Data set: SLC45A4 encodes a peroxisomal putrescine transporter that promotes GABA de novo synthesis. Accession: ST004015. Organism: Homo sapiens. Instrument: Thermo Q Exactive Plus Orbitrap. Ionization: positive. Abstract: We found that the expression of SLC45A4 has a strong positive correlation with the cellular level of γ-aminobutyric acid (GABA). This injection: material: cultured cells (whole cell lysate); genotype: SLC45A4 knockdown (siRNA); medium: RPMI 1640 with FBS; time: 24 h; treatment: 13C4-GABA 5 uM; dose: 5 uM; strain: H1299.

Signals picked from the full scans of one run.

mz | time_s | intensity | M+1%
480.978 | 89 | 4.0e5 | -
323.039 | 90 | 2.4e6 | -
124.024 | 90 | 1.5e6 | -
173.078 | 90 | 8.2e5 | 8
307.062 | 90 | 7.7e5 | -
325.036 | 90 | 3.3e5 | -
226.073 | 90 | 4.0e5 | 22
240.999 | 90 | 4.0e5 | -
358.011 | 91 | 6.5e5 | 12
142.035 | 91 | 5.0e5 | -
340.996 | 91 | 3.5e5 | -
255.980 | 92 | 2.9e5 | -
202.056 | 92 | 5.9e5 | -
200.023 | 92 | 1.5e7 | 7
241.049 | 92 | 1.2e7 | 9
260.044 | 92 | 1.2e6 | -
342.034 | 92 | 4.7e5 | 23
158.996 | 93 | 7.9e5 | -
281.029 | 93 | 5.5e5 | -
225.072 | 93 | 3.9e6 | -
184.045 | 93 | 3.6e6 | 3
227.069 | 93 | 5.6e5 | -
204.016 | 93 | 4.1e5 | -
299.970 | 94 | 3.1e5 | -
218.033 | 95 | 1.2e6 | -
219.017 | 95 | 3.1e5 | -
185.045 | 95 | 3.6e5 | -
175.001 | 96 | 4.1e5 | -
146.980 | 101 | 1.0e6 | -
144.982 | 102 | 2.1e6 | -
139.123 | 116 | 8.2e5 | -
111.092 | 116 | 6.9e5 | -
332.149 | 122 | 3.9e5 | -
163.075 | 122 | 7.7e5 | 11
184.003 | 123 | 4.9e5 | -
225.029 | 123 | 4.4e5 | 8
215.125 | 123 | 3.3e5 | -
114.092 | 123 | 4.1e6 | 7
193.143 | 123 | 9.4e5 | 9
206.992 | 123 | 8.8e5 | -
239.127 | 123 | 8.8e5 | 15
251.185 | 123 | 7.2e5 | 13
406.279 | 123 | 4.7e5 | 20
343.153 | 123 | 4.2e5 | -
210.170 | 123 | 3.9e5 | 10
204.995 | 123 | 1.5e6 | -
361.221 | 123 | 1.4e6 | 20
360.180 | 123 | 6.5e5 | -
203.995 | 123 | 5.5e5 | -
228.195 | 123 | 4.3e5 | 14
277.128 | 124 | 5.9e5 | 15
288.289 | 124 | 2.9e5 | 20
378.248 | 124 | 2.6e6 | 20
208.990 | 124 | 5.7e5 | -
294.154 | 124 | 4.5e5 | 17
304.299 | 126 | 1.2e6 | 22
713.712 | 126 | 6.8e5 | 47
806.567 | 126 | 5.8e5 | 48
335.105 | 126 | 3.4e5 | 19
720.551 | 126 | 2.9e5 | 47
332.330 | 126 | 1.0e6 | 27
522.355 | 126 | 6.3e5 | 35
219.174 | 126 | 5.0e5 | -
760.583 | 126 | 2.0e7 | 45
327.349 | 126 | 1.9e7 | 47
786.599 | 126 | 8.6e6 | 48
732.552 | 126 | 6.4e6 | 43
758.568 | 126 | 5.5e6 | 46
784.583 | 126 | 2.7e6 | 48
782.567 | 126 | 2.6e6 | 47
734.567 | 126 | 2.1e6 | 37
808.583 | 126 | 1.8e6 | 58
810.598 | 126 | 1.8e6 | 47
706.537 | 126 | 1.7e6 | 45
496.339 | 126 | 1.1e6 | 25
744.552 | 126 | 9.1e5 | 47
812.612 | 126 | 7.4e5 | 43
774.598 | 126 | 7.4e5 | 47
130.159 | 126 | 7.2e5 | 9
772.583 | 126 | 7.2e5 | 50
746.603 | 126 | 6.8e5 | 52
313.333 | 126 | 6.6e5 | 46
838.629 | 126 | 5.7e5 | 41
524.371 | 126 | 5.4e5 | 29
200.201 | 126 | 5.4e5 | -
904.588 | 126 | 5.4e5 | 54
766.536 | 126 | 5.2e5 | 47
834.598 | 126 | 4.7e5 | 45
716.686 | 126 | 4.4e5 | 43
780.552 | 126 | 4.1e5 | 44
138.091 | 126 | 4.0e5 | -
256.175 | 126 | 4.0e5 | -
704.523 | 126 | 3.9e5 | 42
701.557 | 126 | 3.8e5 | 49
675.542 | 126 | 3.7e5 | 41
864.645 | 126 | 3.6e5 | 55
718.573 | 126 | 3.4e5 | 47
744.588 | 126 | 3.4e5 | 49
768.588 | 126 | 3.2e5 | 47
239.148 | 126 | 3.0e5 | -
703.573 | 127 | 4.0e6 | 41
746.567 | 127 | 1.4e6 | 45
768.551 | 127 | 8.3e5 | 46
836.614 | 127 | 6.8e5 | 56
730.537 | 127 | 5.6e5 | 55
342.354 | 127 | 5.5e5 | 37
814.630 | 127 | 5.1e5 | 52
344.329 | 127 | 4.8e5 | 50
756.552 | 127 | 4.6e5 | 57
625.659 | 127 | 4.6e5 | 51
718.536 | 127 | 4.3e5 | 48
832.583 | 127 | 3.7e5 | 56
724.526 | 127 | 3.2e5 | -
300.289 | 127 | 3.1e5 | 20
195.122 | 127 | 1.5e6 | 8
399.769 | 127 | 3.9e5 | 43
212.149 | 127 | 3.8e5 | -
199.039 | 128 | 8.3e5 | -
244.190 | 129 | 4.1e5 | 13
151.096 | 130 | 8.8e5 | 7
79.022 | 130 | 2.5e7 | 2
168.123 | 130 | 5.2e5 | -
218.015 | 130 | 5.0e5 | -
419.274 | 133 | 3.0e5 | -
206.027 | 138 | 4.9e5 | -
262.981 | 138 | 3.1e5 | -
188.128 | 138 | 3.4e5 | 10
200.023 | 140 | 3.7e6 | 7
184.045 | 141 | 7.2e5 | -
225.072 | 143 | 8.9e5 | -
338.967 | 143 | 3.2e5 | -
282.013 | 144 | 4.0e5 | -
241.049 | 147 | 3.0e6 | -
339.017 | 147 | 8.6e5 | -
170.081 | 149 | 7.1e5 | 9
297.991 | 150 | 1.1e6 | -
323.039 | 153 | 7.4e5 | -
136.062 | 163 | 5.0e5 | 6
281.029 | 165 | 3.3e5 | -
218.033 | 165 | 3.4e5 | -
114.066 | 180 | 3.9e5 | -
314.972 | 187 | 3.7e5 | 14
338.341 | 188 | 3.3e5 | 22
196.007 | 189 | 2.9e5 | -
194.009 | 190 | 3.6e5 | 12
209.987 | 191 | 5.5e5 | -
200.007 | 191 | 4.1e5 | -
211.984 | 191 | 3.4e5 | -
711.068 | 195 | 8.0e5 | -
717.059 | 195 | 4.1e5 | 7
715.062 | 195 | 7.6e5 | -
713.065 | 196 | 9.2e5 | -
709.071 | 196 | 4.0e5 | -
150.112 | 202 | 5.7e6 | 7
158.981 | 204 | 3.9e5 | -
198.010 | 206 | 1.2e6 | -
156.984 | 206 | 1.2e6 | -
168.960 | 208 | 3.9e5 | -
338.341 | 213 | 3.5e5 | 24
314.973 | 218 | 3.8e5 | 15
205.097 | 224 | 2.9e5 | -
141.034 | 225 | 2.5e6 | 5
273.076 | 225 | 2.2e6 | 11
184.045 | 233 | 6.2e5 | -
98.976 | 233 | 4.7e5 | -
180.978 | 233 | 4.0e5 | -
297.991 | 233 | 9.1e5 | -
199.001 | 234 | 1.6e6 | -
282.013 | 234 | 3.2e5 | -
166.086 | 235 | 1.7e6 | 11
232.154 | 236 | 3.7e5 | -
120.081 | 236 | 3.2e5 | -
200.996 | 237 | 6.2e5 | 6
323.040 | 239 | 6.1e5 | -
206.027 | 239 | 3.0e5 | 13
222.005 | 239 | 1.2e6 | -
339.017 | 239 | 7.1e5 | 12
204.995 | 239 | 5.9e5 | -
206.992 | 239 | 3.3e5 | 15
199.999 | 239 | 5.5e5 | -
118.123 | 244 | 5.5e5 | 7
132.102 | 257 | 3.8e6 | -
86.097 | 257 | 5.4e5 | -
167.013 | 271 | 3.2e5 | -
100.076 | 274 | 8.6e5 | -
88.076 | 278 | 1.4e6 | -
406.279 | 282 | 3.0e5 | -
133.105 | 283 | 4.2e5 | -
132.102 | 284 | 6.1e6 | -
86.097 | 284 | 1.3e6 | 6
220.118 | 287 | 8.1e5 | -
150.058 | 300 | 1.1e6 | 6
158.108 | 301 | 3.4e6 | -
141.082 | 302 | 2.9e5 | -
113.164 | 303 | 6.5e6 | 5
104.107 | 304 | 5.0e6 | 6
184.003 | 312 | 3.0e5 | -
118.086 | 313 | 1.2e6 | 7
130.159 | 321 | 4.0e5 | 9
419.275 | 321 | 3.2e5 | -
